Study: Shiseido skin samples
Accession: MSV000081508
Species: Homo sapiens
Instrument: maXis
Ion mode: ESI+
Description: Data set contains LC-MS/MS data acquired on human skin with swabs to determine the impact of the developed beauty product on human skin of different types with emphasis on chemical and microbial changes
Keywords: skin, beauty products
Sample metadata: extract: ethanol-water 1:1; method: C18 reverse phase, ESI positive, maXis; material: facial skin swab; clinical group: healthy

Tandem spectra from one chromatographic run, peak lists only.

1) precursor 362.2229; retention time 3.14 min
Strong, > 10 % | 133.0864 89.0607 177.1118 221.1373 283.1751
Weak, ≤ 10 % | 155.0993 199.1242 134.0899 327.2087 107.0715 102.0684 178.1174 146.0913 90.0648 265.1626 195.1219 87.0449 111.0755 201.1142 239.1530 309.1959

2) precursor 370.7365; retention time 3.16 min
Strong, > 10 % | 133.0861 89.0596 177.1125 166.0890 221.1382 327.2010 265.1645 362.7188 362.2231
Weak, ≤ 10 % | 134.0900 90.0622 283.1707 175.0928 195.1235 222.1315 303.1412 155.0961 347.1688 199.1237 159.1025 164.1033 368.2283 324.1402 135.0947 209.0657 223.1502 189.1051 314.8505 320.1795 340.1953 107.0695 195.0937 281.0776 329.1826

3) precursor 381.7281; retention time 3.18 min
Strong, > 10 % | 133.0869 177.1144 373.7166 283.1768 89.0630 373.2201 210.1155 359.1817 207.0529 313.2725 330.9019 102.0672 144.0746 134.0960 219.1180 284.9114 337.1638 283.2672 332.9025 175.0838 315.8549 174.0810 277.0922 371.2158 222.1449 211.0872 298.9136 103.0381 371.1747 250.1917

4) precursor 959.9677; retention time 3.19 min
Strong, > 10 % | 959.9616 607.1572 453.9647 774.6850 957.9988 155.9912 915.4215 687.3798 703.6443 428.2084 891.6270 436.9558 559.1165 761.1431 475.9432 956.5892 261.0685 825.9787 707.0558 546.0759 766.7084 956.2740
Weak, ≤ 10 % | 698.1872 311.0511 425.1822 881.6545 930.1954 748.2384 556.8661 655.0937 768.6103 873.1210 167.0683 920.8709

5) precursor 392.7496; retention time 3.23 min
Strong, > 10 % | 133.0873 177.1122 89.0593 384.2359 221.1385 327.1993 131.0713 87.0461 339.9128 372.2325 178.1219
Weak, ≤ 10 % | 290.3436 175.0919 283.1735 155.1026 370.2060 232.1338 368.1893 188.0942 125.0667 135.1122 260.9202 196.1289 330.8941 359.0950 199.0966 351.0375 217.1026 210.1175 118.0000 377.1844 261.1540 292.9024 219.1270 95.0920 340.2249

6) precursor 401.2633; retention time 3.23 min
Strong, > 10 % | 89.0594 384.2495 133.0918 395.2274 277.0977 177.1041 131.0701 232.1314 134.0965 140.1395 195.1232 393.2486 340.0201 178.1227 240.1151 233.0698 274.8927 199.0958 117.0955 340.1519 361.8614 159.0913 173.0849 390.6655 209.0721 237.0617 283.1634 189.0431 261.1328 192.0685 342.1810 364.7921 103.0440 327.2217 375.0127 175.0984

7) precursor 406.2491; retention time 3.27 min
Strong, > 10 % | 133.0853 89.0599 177.1128 221.1383
Weak, ≤ 10 % | 283.1767 155.0996 199.1264 239.1513 327.2061 371.2297 134.0874 406.2508 124.0799 178.1163 243.1524 107.0736 265.1688 117.0949 309.1966 90.0652 89.0855 195.1270 87.0448 131.0726

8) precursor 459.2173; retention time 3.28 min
Strong, > 10 % | 436.2191 425.7214 436.7191 303.1111 425.2196 321.1211 428.2274 370.1841 414.2083 111.0437 370.6652 411.8326 251.0835 233.0654 207.0506 277.0927 438.2100 379.8978 234.0691 437.2209 260.0215 454.1963 403.2108 189.0421 259.0787 278.1001 426.2337 360.8807 427.2270 239.9988 337.1669 131.0294 392.1806 435.1236 331.0883 239.0784

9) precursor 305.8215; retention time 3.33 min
Strong, > 10 % | 305.8181 196.0877 233.0690 240.1152 278.0977 277.1004 249.1251 205.0921 207.0542 189.0488
Weak, ≤ 10 % | 240.1543 251.0821 218.0945 275.9109 271.1339 303.1273 288.8902 259.0856 281.1053 193.0012 167.0309 252.0852 195.1226

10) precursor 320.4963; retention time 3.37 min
Strong, > 10 % | 189.0446 233.0710 306.1473 152.0566 240.1193 277.0927 218.0956 251.0781 207.0559 262.1230 303.1136 175.0748 196.0889 177.1146 314.1547 101.0684 225.0645 293.1422 145.0162 252.0819 239.0892 291.9745 193.0627 236.0986 136.9221 284.0829 260.0805 313.1580 278.1065 220.1030 225.0909 271.1241 127.1100

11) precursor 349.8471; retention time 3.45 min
Strong, > 10 % | 349.8469 233.0700 277.0935 207.0564
Weak, ≤ 10 % | 240.1140 262.1284 218.0971 189.0450 174.0747 321.1217 133.0910 196.0836 259.0885 175.0840 89.0638 251.0791 205.0867 177.1128 234.0708 271.1374 221.1367 183.0761 134.0912 249.1146 278.1035 215.0569

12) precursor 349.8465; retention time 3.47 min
Strong, > 10 % | 133.0865 89.0601 177.1132 349.8442 221.1369 283.1752 233.0694 265.1733 178.1147 218.0948 210.7720
Weak, ≤ 10 % | 172.0817 155.0960 245.0797 188.1056 239.1559 164.1021 327.1989 157.0131 342.8531 240.1155 152.0588 263.1505 277.1039 337.1622 101.0610

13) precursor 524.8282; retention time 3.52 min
Strong, > 10 % | 523.3093 177.1111 133.0862 181.0605 483.2871
Weak, ≤ 10 % | 166.0910 520.0204 492.8625 89.0594 402.9459 274.1819 498.4942 87.0483 321.1242 103.0392 329.1296 262.9142 492.2712 134.0865 366.8701 175.0910 421.1280 257.9458 173.0920 454.2796 312.9752 460.8589 356.1498 513.9813 521.0376 522.2846 221.1419 223.0578 503.3719 524.8216 210.1145

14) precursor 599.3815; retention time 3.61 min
Strong, > 10 % | 133.0866 177.1123 593.3450 590.8674 89.0590 599.3856 593.8506 283.1740 233.0703 591.3685 591.8820 239.1510 397.2491 276.1603
Weak, ≤ 10 % | 117.0898 178.1157 221.1397 327.1956 155.0983 175.1007 265.1707 571.3351 317.7069 166.0922 567.2972 199.1296 134.0928 210.1178 523.2726 253.1356

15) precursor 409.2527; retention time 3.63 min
Strong, > 10 % | 133.0866 89.0602 177.1127 221.1384 283.1734
Weak, ≤ 10 % | 90.0640 155.0987 199.1299 134.0907 327.2045 146.0927 124.0812 102.0654 111.0771 393.2035 265.1652 168.1112 175.0976 371.2311 372.2325 200.1307 284.1831 191.0230 266.1619 222.1397 164.1117 309.1829 397.2410 373.2540 239.1534 347.9988 356.8656

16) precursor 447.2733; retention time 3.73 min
Strong, > 10 % | 133.0861 177.1118 89.0594 221.1363 283.1799 239.1452 117.0932 168.1091 327.2035
Weak, ≤ 10 % | 90.0640 87.0473 219.1305 134.0886 107.0724 307.1815 249.0411 222.1404 182.0830 407.0895 91.0777 179.1299 146.0983 242.9364 293.0467 386.0956 284.1776 155.0980 263.9040 124.0751 148.0763 241.1079 445.3118 159.1016 260.8581 415.2485 95.0527

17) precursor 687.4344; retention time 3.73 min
Strong, > 10 % | 133.0863 687.4286 177.1118 89.0599 283.1794 221.1427 678.9177 327.2036 155.1002 681.9120 682.3893 199.1296 175.0947 679.4115
Weak, ≤ 10 % | 522.9236 613.3477 287.1402 124.0778 144.0819 523.2704 681.3995 415.2678 384.1620 210.1076 295.6888 395.2549 670.9291 340.2103

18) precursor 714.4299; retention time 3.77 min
Strong, > 10 % | 133.0868 177.1114 265.1651 283.1727 221.1447 117.0913 89.0612 243.1530 309.1880 327.2042 175.1004 711.9292 219.1203 195.1280 287.1811
Weak, ≤ 10 % | 529.3193 247.1545 547.3184 343.1041 199.1274 151.0942 134.0892 712.4197 239.1523 397.2433 573.3414 353.2193 90.0659 179.1291 80.0560 602.5678 568.7802 705.4235 626.3850 201.1133 233.0697

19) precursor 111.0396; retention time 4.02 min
Strong, > 10 % | 88.0225 88.0638 109.0329 97.0276 100.0340
Weak, ≤ 10 % | 79.0237

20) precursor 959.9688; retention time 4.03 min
Strong, > 10 % | 959.9669 957.9875 661.5800 869.3353 923.1051 909.4763 500.3487 270.9161 205.0409 544.0825 659.8449 491.7258 731.6349 272.0719 757.4887 261.1064 915.1097 436.7962 533.1699 435.1724 331.1223 575.3827 484.2983 479.1914 497.1720 665.6319 562.2478 259.0696 497.1417 957.0424 634.1730 197.0783 355.1157 193.0843 401.1501 579.1838

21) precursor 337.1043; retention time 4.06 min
Strong, > 10 % | 337.1019 79.0555 117.0915 253.8703 290.9235 335.3918 259.0451 290.1392 302.1634 187.1068 335.2354 295.0611
Weak, ≤ 10 % | 312.9423

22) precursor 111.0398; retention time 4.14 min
Strong, > 10 % | 88.0250 91.0327 79.0190 77.9982 97.0338

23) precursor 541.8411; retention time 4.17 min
Strong, > 10 % | 147.0998 155.1016 89.0598 507.4922 251.0866 221.1403 468.0718 103.0759 327.2170 528.1001 145.0194 223.1489 398.8651 136.0794 537.2224 87.0849 131.0611 189.0485 270.9791 532.1016 225.0755 183.0746 421.8819 361.0398 191.1652 247.0095 301.0994 117.0886 439.8768 277.0942 133.0996 104.0794 396.0091 207.0504 290.1081 539.3657

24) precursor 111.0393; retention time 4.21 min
Strong, > 10 % | 88.0239 86.9949
Weak, ≤ 10 % | 88.0653

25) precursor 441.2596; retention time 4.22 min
Strong, > 10 % | 441.2605 240.1134 422.0296 165.1068 287.9684 97.0263 417.2485 191.1411 103.0798 241.8791 89.0583 349.1537 187.1477 304.9893 381.1841 267.0573 353.2188 329.2174 250.2285 359.2531 250.1720 438.8621 438.7737 133.0863 311.2171 423.3525 425.3209 439.2419 233.0827

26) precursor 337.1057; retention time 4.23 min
Strong, > 10 % | 337.1052 244.1216 129.0892 256.8830 256.8274 278.1465 243.0974 214.0971 219.0576 311.2976 332.2173 321.1831 335.1827 311.0338 209.0322 254.8850 96.0865
Weak, ≤ 10 % | 327.8941 136.0410

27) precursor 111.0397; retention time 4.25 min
Strong, > 10 % | 88.0226 87.0042 97.0293 74.9760 105.0126 100.0318 99.0105

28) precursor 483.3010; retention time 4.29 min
Strong, > 10 % | 89.0629 117.0906 103.0764 483.2980 177.1282 177.1077 133.0908 239.1499 128.0473 221.1426 124.0813 471.8255 202.1202 371.2554 397.1814 131.0914 435.8462 450.4683 214.1302 481.1581 224.1349 218.0438 476.3312 298.1953 301.0020 173.0955 396.3755 292.1674 455.9474 331.1607 285.0711 166.0877 462.8257 388.8985 411.8361 460.4924

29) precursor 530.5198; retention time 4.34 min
Strong, > 10 % | 177.1135 507.4959 133.0871 103.0750 89.0572 501.9379 80.0520 342.3286 161.1038 521.0175 498.4992 528.3115 221.1409 413.2592 331.1689 402.9617 484.2490 497.2889 335.9830 520.0170 403.0198 337.8909 479.2410 420.8421 259.2042 260.0928 265.1740 105.0312 263.0538 293.2216 162.0752 197.0762 245.1494

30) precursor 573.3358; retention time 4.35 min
Strong, > 10 % | 573.3305 570.8513 103.0756 571.3600 133.0867 147.1013
Weak, ≤ 10 % | 102.0687 137.0582 191.1264 410.8345 209.1341 525.4608 260.2607 141.0597 389.1767 177.1179 104.0794 117.0820 419.2284 498.7961 231.0487 235.1464 253.1758 554.8378 261.1434 247.0764 480.2594 219.1032

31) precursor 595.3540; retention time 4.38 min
Strong, > 10 % | 595.3470 133.0860 103.0769 147.1028 593.3701 177.1126 592.8477 592.3392 407.8769 593.3350
Weak, ≤ 10 % | 173.0602 441.2867 137.0660 487.3104 518.9225 438.3449 447.7311 117.0896 265.0831 476.9160 334.2209 436.3218 581.3176 104.0763 222.0856 226.1180 280.1808 114.0630 323.1308 548.8583 399.2672 559.7819 101.0548 191.1295 221.1357 529.3348

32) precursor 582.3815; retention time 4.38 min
Strong, > 10 % | 117.0921 103.0731 148.1047 147.1010 579.3330 177.1165 333.8154 195.1074 253.1687 390.3536 220.1357 182.1050 409.8699 282.1942 121.0660 199.0957 428.8379 537.0049 274.9290 576.7978 184.1037 191.1432 175.1346 167.0702 397.2500 444.2804 133.0920 161.0571 493.3023 192.0775 580.4950 193.1181 374.1639 325.2191 337.1082 331.1212

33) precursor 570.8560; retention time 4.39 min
Strong, > 10 % | 103.0750 177.1176 104.0814 568.3833 115.0742 541.0201 560.2930 410.3824 391.1004 133.0854 323.1697 117.0897 407.7647 165.0583 508.8167 545.3918 327.1879 565.9617 467.8409 246.1443 542.1237 221.1347 207.0580 320.8945 490.3297 195.0476 427.2279 550.7010 411.7770 444.8070 460.7965 554.4679 291.1122 412.8375 243.0866 415.2323

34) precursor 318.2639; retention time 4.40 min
Strong, > 10 % | 318.2601 134.0803 212.9218 167.0949 248.0305 283.9177
Weak, ≤ 10 % | 179.0807 202.1108 301.0656 170.8285 271.1540 265.0821 91.0541

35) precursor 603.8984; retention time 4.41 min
Strong, > 10 % | 147.1058 117.0934 103.0756 479.3188 399.2638 432.3825 486.1600 247.1611 368.1284 449.2825 425.2926 304.3599 329.1965 97.0647 87.0480 148.1054 449.8187 579.3109 177.1168 327.2076 287.6977 161.1183 345.2018 419.2140 444.4050 508.3448 133.0939 176.1350 562.9586 587.3718 507.2251 577.3557 454.2488 566.7831 253.0840 490.7509

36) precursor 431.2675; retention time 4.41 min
Strong, > 10 % | 133.0869 368.0198 199.1020 158.0992 172.9850 279.0164 124.0805 133.0643 369.2368 221.1353 140.0879 189.0418 388.8983 193.1159 103.0755 429.2734 385.1622 243.0155 243.1199 185.0826 269.0128 377.0217 253.1471 283.2095 335.1391 147.0792 305.1626 316.8571 217.1219 247.0944 109.1036 373.0199 374.2034 191.1220 275.0069 389.8814

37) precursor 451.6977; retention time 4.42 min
Strong, > 10 % | 440.1912 440.6870 133.0848 367.0193 431.1961 441.1933 214.9860 147.1056 449.2468
Weak, ≤ 10 % | 311.0284 431.9020 232.9952 227.1885 293.0199 449.2685 158.9894 325.1605 275.0112 398.8802 209.1448 161.1263 273.1664 354.7129 442.7043 235.1694 182.8049 189.1650 449.1943 103.0757 448.7615 432.6842 194.9991 428.0435 175.1151 155.0826 203.0246

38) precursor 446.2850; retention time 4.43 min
Strong, > 10 % | 103.0775 133.0877 118.0944 161.1201 177.1162 417.8368 189.1267 378.2374 315.1785 433.7140 137.0575 271.9229 359.8661 147.1024 246.1170 119.0855 189.0430 261.1795 407.0054 357.2392 117.0900 104.0804 221.1385 205.1401 87.0803 444.3115

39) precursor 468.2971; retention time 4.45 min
Strong, > 10 % | 103.0767 177.1138 133.0887 178.1187 468.2976 87.0431 466.5696 147.1037 167.0647 173.1105 161.1188 437.2173 466.7785 103.1009 311.2115 166.0876 188.0847 275.1311 452.2679 320.6642 430.9001 307.3220 320.0609 330.1282 265.1265 287.1544 271.1213 405.2104 399.2491 144.1015 147.0736 319.6933 297.1955 332.3145 127.0711 202.1406

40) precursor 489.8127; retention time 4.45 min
Strong, > 10 % | 147.1022 103.0757 177.1139 133.0893 151.0853 178.1125 209.1393 386.1875 232.1125 181.0862 477.2653 411.2730 117.0913 89.0606 447.8427 138.1467 191.1338 380.1949 90.0651 165.0966 132.0934 173.1231 411.2968 202.1191 217.1243 406.4652 442.8528 253.1606 87.0799
